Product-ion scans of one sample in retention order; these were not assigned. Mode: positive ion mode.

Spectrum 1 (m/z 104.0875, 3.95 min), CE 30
58.0654,7.5%
60.0810,100.0%

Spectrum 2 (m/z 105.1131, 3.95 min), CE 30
58.0655,1.1%
59.0687,1.9%
60.0811,15.0%
61.0844,21.6%
105.1105,100.0%

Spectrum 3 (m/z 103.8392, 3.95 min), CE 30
58.0654,7.3%
60.0810,100.0%

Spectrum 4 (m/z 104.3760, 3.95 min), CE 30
58.0654,8.7%
60.0810,100.0%

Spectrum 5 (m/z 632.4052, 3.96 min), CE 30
59.0606,100.0%
574.3526,8.6%

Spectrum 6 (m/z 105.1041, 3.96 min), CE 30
58.0655,6.7%
59.0687,8.3%
60.0810,72.1%
61.0844,100.0%

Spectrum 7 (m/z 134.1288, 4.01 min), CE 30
67.5494,55.4%
82.5120,59.6%
102.0914,100.0%

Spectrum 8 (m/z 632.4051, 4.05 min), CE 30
59.0606,100.0%
574.3527,9.6%

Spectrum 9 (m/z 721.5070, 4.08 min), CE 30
59.0606,100.0%
197.0809,5.5%

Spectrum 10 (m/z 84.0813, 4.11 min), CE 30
55.0546,4.8%
56.0498,27.5%
67.0543,2.1%
84.0813,100.0%

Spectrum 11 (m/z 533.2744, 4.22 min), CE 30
126.0220,20.9%
159.1170,3.9%
199.1479,4.6%
208.0639,7.6%
209.1327,7.6%
213.1648,5.7%
227.1433,7.6%
227.1801,4.3%
319.2421,12.4%
337.2527,27.9%
357.2399,15.1%
462.2674,100.0%
479.2675,3.0%
480.2782,48.3%
498.2889,15.1%
516.2950,3.3%
533.2728,59.3%

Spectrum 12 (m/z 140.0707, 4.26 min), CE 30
96.0446,77.3%
140.0707,100.0%

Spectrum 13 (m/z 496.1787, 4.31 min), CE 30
112.0505,100.0%
228.0978,5.7%

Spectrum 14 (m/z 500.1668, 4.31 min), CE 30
112.0505,100.0%
228.0981,5.5%

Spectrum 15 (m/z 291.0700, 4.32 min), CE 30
159.0278,100.0%
291.0701,23.8%

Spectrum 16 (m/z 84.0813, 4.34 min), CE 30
55.0546,8.5%
56.0498,6.9%
82.0658,0.7%
84.0813,100.0%

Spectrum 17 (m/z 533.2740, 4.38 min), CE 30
126.0220,22.0%
159.1172,3.9%
199.1480,3.9%
208.0638,7.1%
209.1324,8.1%
213.1644,4.6%
227.1435,8.5%
227.1789,4.2%
319.2420,11.5%
337.2523,26.8%
357.2401,16.7%
462.2673,100.0%
479.2673,3.5%
480.2782,47.6%
498.2885,16.0%
533.2725,58.0%

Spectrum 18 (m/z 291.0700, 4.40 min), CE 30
159.0279,100.0%
291.0701,23.6%

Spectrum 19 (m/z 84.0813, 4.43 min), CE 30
55.0545,8.7%
56.0497,8.5%
84.0812,100.0%

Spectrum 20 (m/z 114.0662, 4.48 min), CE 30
86.0717,6.8%
97.0762,6.0%
114.0662,100.0%

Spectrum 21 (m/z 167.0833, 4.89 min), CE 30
120.0809,14.0%
121.0843,100.0%
132.0526,4.7%

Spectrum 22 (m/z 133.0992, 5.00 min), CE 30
86.0969,23.0%
87.1001,100.0%

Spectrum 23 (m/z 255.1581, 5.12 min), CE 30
168.1218,5.3%
195.1133,19.4%
195.1326,9.4%
196.1164,100.0%
238.1377,6.1%

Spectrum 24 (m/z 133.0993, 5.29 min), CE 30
69.0701,3.0%
70.0733,11.8%
86.0970,22.2%
87.1001,100.0%

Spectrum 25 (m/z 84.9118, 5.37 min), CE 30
84.9117,100.0%

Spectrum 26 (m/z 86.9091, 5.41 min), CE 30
70.0733,4.1%
86.9091,100.0%

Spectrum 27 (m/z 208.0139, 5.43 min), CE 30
55.0438,24.2%
121.0713,26.1%
122.9243,60.1%
208.0139,100.0%

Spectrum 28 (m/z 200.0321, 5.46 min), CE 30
86.0971,100.0%
136.0758,49.2%
198.1669,39.5%

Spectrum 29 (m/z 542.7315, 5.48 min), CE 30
122.9245,100.0%
206.8861,82.5%
290.8474,52.4%

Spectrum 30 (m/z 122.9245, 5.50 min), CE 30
56.4536,100.0%
62.4538,93.2%
83.4643,97.0%

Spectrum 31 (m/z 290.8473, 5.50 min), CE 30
122.9245,100.0%
206.8861,13.0%

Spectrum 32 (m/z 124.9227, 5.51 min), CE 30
92.8285,99.6%
96.0775,100.0%

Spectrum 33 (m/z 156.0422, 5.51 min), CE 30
74.0964,8.1%
96.9689,1.3%
112.0523,26.7%
130.0630,4.5%
156.0423,100.0%

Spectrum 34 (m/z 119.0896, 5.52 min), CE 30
58.0654,6.7%
59.0688,9.6%
59.0732,7.9%
60.0766,13.2%
119.0899,100.0%

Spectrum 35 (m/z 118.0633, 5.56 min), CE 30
58.0654,81.8%
59.0732,100.0%

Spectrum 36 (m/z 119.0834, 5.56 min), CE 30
58.0654,57.3%
59.0688,62.9%
59.0733,58.6%
60.0766,100.0%

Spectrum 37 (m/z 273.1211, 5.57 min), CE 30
156.0422,100.0%

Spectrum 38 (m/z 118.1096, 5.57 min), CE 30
58.0654,78.6%
59.0732,100.0%

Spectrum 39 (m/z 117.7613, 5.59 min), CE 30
58.0654,83.3%
59.0732,100.0%

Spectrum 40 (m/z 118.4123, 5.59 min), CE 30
58.0654,81.7%
59.0732,100.0%

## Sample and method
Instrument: Thermo Q Exactive HF hybrid Orbitrap
Run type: pooled QC
Sample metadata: chromatography: HILIC; XBridge BEH Amide (100 x 2.1mm,2.5um); material: Feces
Project: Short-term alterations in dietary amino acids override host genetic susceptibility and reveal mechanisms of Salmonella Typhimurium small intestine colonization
